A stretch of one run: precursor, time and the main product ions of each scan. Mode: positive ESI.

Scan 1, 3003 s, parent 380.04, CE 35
309.98|136, 310.99|436, 311.98|999, 313.02|134, 333.88|45

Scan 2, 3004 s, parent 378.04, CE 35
308.06|58, 309.20|261, 309.99|999, 310.92|132

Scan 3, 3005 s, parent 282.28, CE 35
89.10|58, 95.15|58, 97.21|47, 109.05|56, 110.93|48, 121.16|51, 123.13|42, 133.04|188, 135.15|62, 141.95|54, 149.21|140, 151.17|46, 156.05|43, 163.12|82, 170.23|67, 177.14|210, 183.48|40, 184.25|60, 191.23|56, 195.25|56, 198.23|43, 212.28|40, 226.23|40, 240.10|46, 240.92|115, 241.91|153, 246.15|66, 247.25|945, 248.32|196, 259.63|41, 261.17|48, 262.94|41, 264.46|203, 265.21|999, 266.25|172

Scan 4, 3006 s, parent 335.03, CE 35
262.92|44, 287.19|87, 293.91|999, 313.92|41, 316.99|40, 325.84|63, 327.05|60

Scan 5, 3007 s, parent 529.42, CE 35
269.20|578, 273.20|185, 331.35|451, 365.84|138, 367.00|250, 368.05|999, 395.22|187, 440.81|118, 453.38|199, 455.77|98, 465.95|104, 471.38|255, 480.93|104, 481.94|419, 483.13|614, 484.12|611, 485.32|236, 486.20|112, 486.86|543, 487.93|307, 488.86|371, 497.01|101, 498.21|114, 499.44|137, 500.27|109, 505.48|125, 506.10|170, 507.46|226, 508.63|102, 509.58|249, 510.25|406, 511.19|530, 512.25|329, 518.68|105, 519.62|97, 527.57|135

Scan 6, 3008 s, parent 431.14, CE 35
269.09|999, 270.09|172

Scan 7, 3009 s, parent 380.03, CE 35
309.98|162, 310.96|391, 311.92|999, 313.12|128

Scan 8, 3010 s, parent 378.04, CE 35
307.98|52, 309.16|230, 309.93|999, 310.92|141

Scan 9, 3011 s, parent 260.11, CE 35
98.04|999, 99.00|50, 140.03|46, 217.96|67, 242.17|345, 243.18|53

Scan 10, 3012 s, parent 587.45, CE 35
272.75|284, 273.41|266, 316.23|370, 331.20|462, 332.29|401, 387.38|426, 389.41|999, 422.97|260, 473.29|402, 474.36|488, 480.81|435, 490.42|277, 505.17|279, 529.42|491, 539.94|417, 540.76|347, 541.58|634, 542.57|346, 544.53|644, 545.15|788, 545.83|522, 547.08|322, 553.97|675, 555.95|370, 557.78|649, 558.67|601, 563.25|459, 564.48|845, 566.19|547, 567.71|421, 568.46|563, 570.85|297, 571.99|358, 576.12|384, 576.74|449, 578.60|425

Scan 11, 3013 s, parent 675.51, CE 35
273.27|256, 331.19|489, 389.35|525, 425.45|240, 447.34|545, 483.44|410, 505.44|644, 541.51|440, 557.22|278, 559.26|361, 592.66|286, 599.43|440, 613.78|233, 617.52|539, 618.47|288, 621.71|246, 627.89|999, 628.83|830, 629.82|774, 632.74|410, 633.58|365, 634.87|349, 643.63|308, 644.50|441, 645.46|218, 650.19|300, 651.19|444, 651.93|487, 652.93|398, 653.90|332, 656.23|662, 657.31|672, 657.96|235, 658.90|516, 673.49|441, 675.66|264

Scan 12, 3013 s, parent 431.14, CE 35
269.15|999, 270.14|183

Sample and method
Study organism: Lotus japonicus
MS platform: LTQ-FT (Thermo Fisher Scientific)
This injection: organism: Lotus japonicus; ecotype: B-129; tissue: stem
Data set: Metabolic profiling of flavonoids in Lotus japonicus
